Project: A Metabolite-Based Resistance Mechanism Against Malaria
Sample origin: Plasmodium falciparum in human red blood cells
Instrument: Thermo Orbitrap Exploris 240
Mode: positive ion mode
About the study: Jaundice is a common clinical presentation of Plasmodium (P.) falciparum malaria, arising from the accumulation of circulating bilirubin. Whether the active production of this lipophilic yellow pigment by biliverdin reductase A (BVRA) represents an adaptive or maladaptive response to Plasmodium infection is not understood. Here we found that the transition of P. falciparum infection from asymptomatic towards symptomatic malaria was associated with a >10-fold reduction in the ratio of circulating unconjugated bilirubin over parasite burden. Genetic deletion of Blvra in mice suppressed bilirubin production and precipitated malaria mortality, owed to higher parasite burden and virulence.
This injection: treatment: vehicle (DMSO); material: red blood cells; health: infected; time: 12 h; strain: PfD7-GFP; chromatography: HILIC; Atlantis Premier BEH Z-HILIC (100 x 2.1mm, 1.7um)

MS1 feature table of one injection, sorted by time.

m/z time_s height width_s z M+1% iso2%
797.475 734 6.9e4 6 - - -
890.409 734 6.4e4 10 - - -
300.201 735 1.3e5 285 - - -
757.301 735 7.2e4 24 - - -
124.058 736 3.3e5 5 - - -
383.149 736 2.1e5 8 1 15 -
301.152 736 6.8e4 7 - - -
186.221 736 5.9e4 55 - - -
228.195 737 2.8e5 8 1 12 -
683.088 737 1.8e5 7 2 54 -
702.073 737 1.7e5 13 1 23 -
841.556 737 1.4e5 9 - - -
857.267 737 1.3e5 8 - - -
425.196 737 1.2e5 10 - - -
891.001 737 9.7e4 9 - - -
720.035 737 6.9e4 11 - - -
276.195 737 6.6e4 6 - - -
122.081 737 5.6e4 18 - - -
73.902 738 3.6e5 6 - - -
335.063 738 2.9e5 8 1 14 -
292.058 738 2.1e5 6 - - -
170.117 738 2.0e5 7 - - -
657.372 738 2.0e5 11 2 68 -
375.198 738 1.8e5 7 - - -
188.128 738 1.4e5 6 - - -
333.063 738 1.3e5 5 - - -
757.200 738 9.3e4 11 - - -
542.067 738 8.8e4 6 - - -
841.612 738 8.3e4 9 - - -
147.076 738 8.2e4 7 - - -
757.100 738 7.3e4 11 - - -
166.030 738 6.8e4 7 - - -
168.069 738 6.8e4 7 - - -
148.060 738 6.7e4 7 - - -
239.106 739 4.2e5 6 1 9 -
656.882 739 1.4e5 14 - - -
757.351 739 9.2e4 11 - - -
721.033 739 8.7e4 11 1 44 -
799.422 739 7.3e4 12 - - -
306.129 740 3.5e5 6 - - -
136.062 740 1.4e5 266 - - -
797.000 740 1.4e5 5 - - -
797.211 740 1.4e5 25 - - -
857.467 740 9.0e4 9 - - -
287.080 740 8.4e4 92 - - -
757.400 740 8.3e4 11 - - -
797.316 740 7.1e4 16 - - -
843.779 740 6.3e4 8 - - -
690.570 740 6.1e4 8 - - -
841.444 741 2.0e5 14 - - -
263.052 741 1.3e5 15 - - -
797.265 741 1.2e5 4 - - -
247.093 741 8.8e4 8 - - -
298.150 742 1.2e5 13 - - -
253.082 742 1.1e5 10 - - -
621.855 742 9.2e4 16 - - -
251.185 742 8.6e4 257 - - -
205.154 742 1.5e5 7 - - -
522.202 742 1.3e5 6 1 26 -
708.079 742 9.8e4 6 - - -
69.045 742 7.7e4 346 - - -
796.842 742 7.6e4 13 - - -
263.082 742 7.0e4 6 - - -
234.087 743 7.2e4 11 - - -
587.340 744 1.6e5 14 - - -
278.080 745 5.4e5 7 1 10 -
890.882 745 1.1e5 7 - - -
622.357 746 5.9e4 18 - - -
843.500 748 5.8e4 6 - - -
115.123 749 2.7e5 204 - - -
757.501 750 6.6e4 6 - - -
371.036 750 5.8e4 21 - - -
240.180 751 1.2e5 43 - - -
207.639 751 5.7e4 10 - - -
274.103 755 1.6e5 6 - - -
272.171 755 6.5e4 6 - - -
797.316 756 6.6e4 10 - - -
796.841 759 7.3e4 7 - - -
276.119 760 2.1e5 6 1 11 -
191.066 762 1.2e5 13 - - -
725.400 763 8.2e4 22 2 91 -
171.149 766 3.0e5 365 - - -
841.612 766 9.3e4 8 1 39 -
213.090 767 1.6e5 7 - - -
893.176 767 6.7e4 9 - - -
243.157 768 1.3e5 10 2 25 -
890.764 768 2.1e5 19 - - -
263.087 768 8.6e4 9 - - -
757.252 770 6.4e4 4 - - -
841.389 772 2.5e5 8 - - -
841.166 772 1.9e5 6 - - -
219.134 772 9.8e4 6 - - -
799.370 772 6.1e4 14 - - -
841.612 773 1.5e5 7 - - -
203.223 773 8.8e4 8 - - -
164.008 773 7.9e4 18 - - -
263.082 773 7.1e4 7 - - -
757.301 773 6.2e4 21 - - -
614.346 774 2.6e5 26 - - -
74.098 775 7.8e4 17 - - -
234.181 775 5.9e4 14 - - -
292.113 775 5.7e4 8 - - -
374.301 776 1.1e5 39 - - -
614.681 777 2.4e5 25 - - -
498.255 777 6.2e4 6 - - -
255.046 777 5.7e4 7 - - -
665.099 778 5.7e4 6 - - -
615.015 779 1.3e5 26 - - -
298.096 779 1.3e5 6 - - -
260.053 779 1.0e5 6 - - -
891.059 779 8.7e4 6 - - -
461.271 779 7.8e4 7 - - -
221.076 779 5.7e4 8 - - -
495.101 780 2.2e5 6 - - -
324.059 780 1.3e5 16 - - -
112.050 780 5.9e4 6 - - -
70.065 780 1.4e5 8 - - -
779.699 780 1.3e5 15 - - -
344.065 780 1.3e5 8 - - -
843.889 780 6.1e4 11 - - -
896.468 781 9.3e4 6 - - -
757.502 781 6.4e4 6 - - -
730.548 781 6.2e4 9 - - -
857.468 782 2.2e5 6 - - -
779.791 782 1.0e5 9 - - -
168.065 782 9.0e4 45 - - -
797.054 783 3.3e5 5 - - -
779.608 783 1.3e5 6 - - -
796.895 783 1.2e5 9 - - -
114.055 783 1.2e5 123 - - -
857.168 783 1.1e5 10 2 110 -
647.230 783 1.1e5 7 - - -
843.445 783 9.4e4 6 - - -
852.139 783 8.9e4 17 - - -
797.422 783 8.6e4 3 - - -
857.768 783 8.4e4 10 - - -
896.527 783 8.1e4 8 - - -
416.213 783 7.4e4 15 - - -
506.996 783 6.1e4 10 - - -
261.130 783 6.0e4 15 - - -
447.207 784 2.9e5 6 - - -
890.705 784 2.6e5 16 - - -
841.111 784 2.3e5 10 2 69 -
890.882 784 2.0e5 17 - - -
567.165 784 1.2e5 7 - - -
779.335 784 1.1e5 11 - - -
896.765 784 1.0e5 9 - - -
799.422 784 9.6e4 19 - - -
129.113 784 8.2e4 10 - - -
393.339 784 7.6e4 28 - - -
714.892 784 6.7e4 6 - - -
852.473 784 6.3e4 11 - - -
721.239 784 6.0e4 7 - - -
116.070 785 5.1e5 7 - - -
158.092 785 4.8e5 6 - - -
130.097 785 3.6e5 8 - - -
180.135 785 2.8e5 6 - - -
157.108 785 2.1e5 6 - - -
797.000 785 1.8e5 9 - - -
891.119 785 1.3e5 6 - - -
779.517 785 1.3e5 7 - - -
890.528 785 1.1e5 10 - - -
846.832 785 1.1e5 9 - - -
896.409 785 1.0e5 8 - - -
621.318 785 9.6e4 6 - - -
182.136 785 8.4e4 6 - - -
545.184 785 8.1e4 6 - - -
896.645 785 7.8e4 14 - - -
838.887 785 7.6e4 7 - - -
469.189 785 7.4e4 7 - - -
759.501 785 6.9e4 11 - - -
615.349 785 6.5e4 27 - - -
523.342 785 6.2e4 4 - - -
890.410 785 6.0e4 11 - - -
798.158 785 6.0e4 8 - - -
468.389 785 6.0e4 27 - - -
846.776 785 6.0e4 11 - - -
197.101 786 3.8e5 10 - - -
70.065 786 2.5e5 7 - - -
757.301 786 2.1e5 7 - - -
857.368 786 2.0e5 7 - - -
890.647 786 1.9e5 11 - - -
857.268 786 1.7e5 7 - - -
798.106 786 1.7e5 7 - - -
797.369 786 1.6e5 11 - - -
890.470 786 1.6e5 5 - - -
843.723 786 1.3e5 7 - - -
355.250 786 1.2e5 6 - - -
112.087 786 1.1e5 8 - - -
843.666 786 1.0e5 7 - - -
213.075 786 1.0e5 12 - - -
188.115 786 9.5e4 7 - - -
896.586 786 9.3e4 8 - - -
246.181 786 8.6e4 7 - - -
851.971 786 8.3e4 7 3 125 -
837.939 786 7.3e4 7 - - -
292.198 786 6.5e4 7 - - -
714.809 786 6.2e4 7 - - -
779.973 786 6.0e4 7 - - -
841.278 787 4.2e5 6 - - -
295.077 787 2.8e5 12 - - -
779.426 787 2.1e5 10 - - -
797.264 787 1.9e5 7 - - -
375.223 787 1.5e5 7 - - -
796.842 787 1.4e5 4 - - -
857.568 787 1.3e5 12 - - -
846.667 787 9.2e4 14 - - -
841.723 787 8.3e4 11 - - -
896.350 787 7.3e4 12 - - -
604.972 787 6.3e4 10 - - -
338.119 787 6.0e4 14 - - -
797.317 788 1.7e5 4 - - -
127.098 788 1.4e5 9 - - -
757.251 788 1.3e5 4 - - -
510.159 788 8.6e4 7 - - -
759.451 788 6.6e4 19 - - -
311.051 788 6.6e4 11 - - -
98.060 788 5.7e4 124 - - -
188.175 789 1.7e5 8 - - -
188.957 789 1.3e5 22 - - -
190.957 789 1.2e5 20 - - -
799.158 789 7.2e4 13 - - -
237.954 789 6.1e4 45 - - -
508.002 790 5.8e4 24 - - -
275.934 791 7.7e4 28 - - -
273.138 791 7.0e4 26 - - -
218.984 792 1.0e5 47 - - -
335.931 792 8.6e4 14 - - -
452.843 792 5.6e4 12 - - -
430.861 793 2.1e5 13 - - -
249.071 793 2.0e5 7 - - -
332.884 793 8.4e4 14 - - -
164.008 793 8.2e4 12 - - -
294.905 793 7.5e4 17 - - -
392.882 793 5.9e4 13 - - -
248.087 794 8.8e4 8 - - -
308.064 795 2.3e5 7 - - -
373.911 795 8.4e4 14 - - -
215.618 795 7.3e4 7 - - -
430.229 795 6.7e4 7 - - -
453.054 795 6.0e4 7 - - -
330.046 795 5.9e4 7 - - -
236.957 796 5.9e4 27 - - -
358.029 798 1.2e5 13 - - -
358.208 798 7.9e4 11 - - -
375.321 799 1.5e5 17 - - -
843.779 801 6.2e4 10 - - -
84.081 802 5.6e5 10 1 8 -
857.669 802 1.1e5 9 - - -
846.775 802 6.7e4 9 - - -
89.097 802 5.7e4 10 - - -
779.699 803 1.5e5 8 - - -
482.153 803 1.2e5 8 - - -
335.073 803 7.8e4 6 - - -
893.294 803 5.9e4 6 - - -
891.000 804 2.3e5 4 - - -
169.094 804 1.8e5 10 - - -
485.198 804 1.7e5 9 1 23 -
129.102 804 1.7e5 6 - - -
148.110 804 1.3e5 6 - - -
779.517 804 1.2e5 9 - - -
779.790 804 1.1e5 7 - - -
161.128 804 1.0e5 4 - - -
779.336 804 1.0e5 6 - - -
489.171 804 7.0e4 7 - - -
796.369 804 6.9e4 9 - - -
478.990 804 5.9e4 11 - - -
779.426 805 1.8e5 6 - - -
156.076 805 1.7e5 6 - - -
841.111 805 1.6e5 11 - - -
136.106 805 1.5e5 6 - - -
857.568 805 1.5e5 7 - - -
779.608 805 1.4e5 6 - - -
152.129 805 8.6e4 5 - - -
293.218 805 7.9e4 6 - - -
857.869 805 7.4e4 6 - - -
587.148 805 7.4e4 7 - - -
857.167 805 7.3e4 15 - - -
779.881 805 7.1e4 7 - - -
290.145 805 6.6e4 8 - - -
511.153 805 6.1e4 6 - - -
842.165 805 5.6e4 6 - - -
797.423 805 1.2e5 6 - - -
797.475 805 6.6e4 10 - - -
262.139 807 1.2e5 12 - - -
103.123 808 3.1e5 8 - - -
86.096 808 2.8e5 10 - - -
375.321 810 1.9e5 15 - - -
233.186 810 5.7e4 13 - - -
205.118 811 2.1e5 6 - - -
364.065 812 1.6e5 15 - - -
241.031 812 1.2e5 7 - - -
194.117 813 4.8e5 141 - - -
799.528 813 9.9e4 7 - - -
249.045 813 9.5e4 7 - - -
798.263 813 7.8e4 7 - - -
349.207 814 1.5e5 6 - - -
511.096 815 8.4e4 6 - - -
337.171 817 4.8e5 13 1 12 -
313.029 818 1.5e5 16 - - -
237.015 818 2.1e5 14 - - -
118.086 819 5.6e5 234 - - -
243.026 819 9.9e4 19 - - -
261.037 819 7.7e4 14 - - -
273.037 820 2.7e5 15 - - -
219.005 820 2.6e5 13 - - -
846.721 820 1.1e5 7 - - -
191.102 820 5.9e4 8 - - -
374.301 821 1.3e5 9 - - -
721.143 821 6.7e4 6 - - -
896.587 821 6.5e4 12 - - -
843.667 822 1.5e5 6 - - -
843.723 822 1.2e5 9 1 60 -
721.288 822 1.2e5 6 - - -
892.938 822 8.8e4 6 - - -
796.737 823 1.3e5 9 - - -
174.160 823 7.9e4 10 - - -
892.999 823 6.2e4 10 - - -
840.555 823 5.8e4 15 - - -
857.868 823 5.8e4 5 - - -
841.055 824 3.2e5 6 - - -
892.234 824 1.4e5 8 - - -
796.210 824 1.1e5 13 - - -
891.823 824 8.6e4 13 - - -
838.719 824 8.3e4 16 - - -
275.038 824 7.8e4 8 - - -
155.079 824 7.7e4 7 - - -
147.162 824 6.7e4 5 - - -
217.049 824 6.7e4 6 - - -
203.223 825 3.1e5 5 - - -
893.236 825 1.6e5 8 - - -
843.891 825 1.5e5 9 - - -
138.114 825 1.5e5 6 - - -
265.187 825 1.3e5 6 - - -
218.186 825 1.1e5 6 - - -
316.163 825 1.0e5 6 - - -
896.409 825 1.0e5 16 - - -
483.122 825 1.0e5 7 - - -
401.110 825 9.5e4 6 - - -
177.061 825 8.9e4 7 - - -
759.150 825 6.7e4 8 - - -
841.000 826 1.2e5 9 - - -
779.608 826 1.0e5 16 - - -
129.138 826 8.9e4 6 - - -
385.145 826 8.2e4 6 - - -
779.335 826 7.8e4 7 - - -
723.240 826 6.6e4 18 - - -
321.106 826 6.4e4 6 - - -
121.087 826 6.4e4 7 - - -
842.834 826 6.1e4 14 - - -
840.333 827 1.1e5 6 - - -
721.191 827 9.6e4 10 - - -
373.014 827 8.2e4 13 - - -
688.638 827 6.7e4 6 - - -
889.645 828 9.6e4 5 - - -
798.261 828 6.2e4 4 - - -
842.166 828 5.8e4 7 - - -
757.601 829 8.0e4 13 - - -
841.781 829 6.5e4 14 - - -
799.106 829 6.0e4 10 - - -
797.423 830 1.2e5 9 - - -
840.666 830 6.5e4 11 - - -
374.301 831 1.2e5 34 - - -
894.053 831 6.6e4 20 - - -
840.833 831 5.8e4 15 - - -
759.251 831 7.9e4 19 - - -
794.842 831 7.3e4 26 - - -
891.587 831 6.4e4 6 - - -
891.999 831 6.0e4 9 - - -
798.368 832 6.3e4 9 - - -
347.167 833 1.5e5 7 - - -
721.240 833 9.2e4 19 - - -
796.420 833 6.6e4 18 - - -
893.589 833 6.2e4 9 - - -
206.055 834 1.3e5 54 - - -
798.105 834 6.8e4 12 - - -
842.555 835 7.6e4 5 - - -
850.448 835 7.4e4 19 - - -
799.633 835 7.2e4 19 - - -
840.164 835 6.6e4 21 - - -
896.351 836 1.0e5 15 - - -
846.832 836 8.3e4 10 - - -
723.384 836 5.9e4 7 - - -
844.777 836 5.7e4 15 - - -
335.192 837 2.5e5 6 - - -
891.880 837 8.5e4 4 - - -
890.352 837 7.3e4 5 1 78 -
721.478 837 5.9e4 7 - - -
891.294 837 5.9e4 9 - - -
844.551 838 9.4e4 6 - - -
759.150 838 8.5e4 9 - - -
896.468 838 8.1e4 20 - - -
838.887 838 7.4e4 9 - - -
892.116 838 7.4e4 16 - - -
759.551 839 1.5e5 3 - - -
844.385 839 1.2e5 11 - - -
839.443 839 8.7e4 11 3 92 -
794.735 839 7.4e4 15 - - -
842.720 839 7.3e4 6 - - -
857.769 839 7.0e4 25 - - -
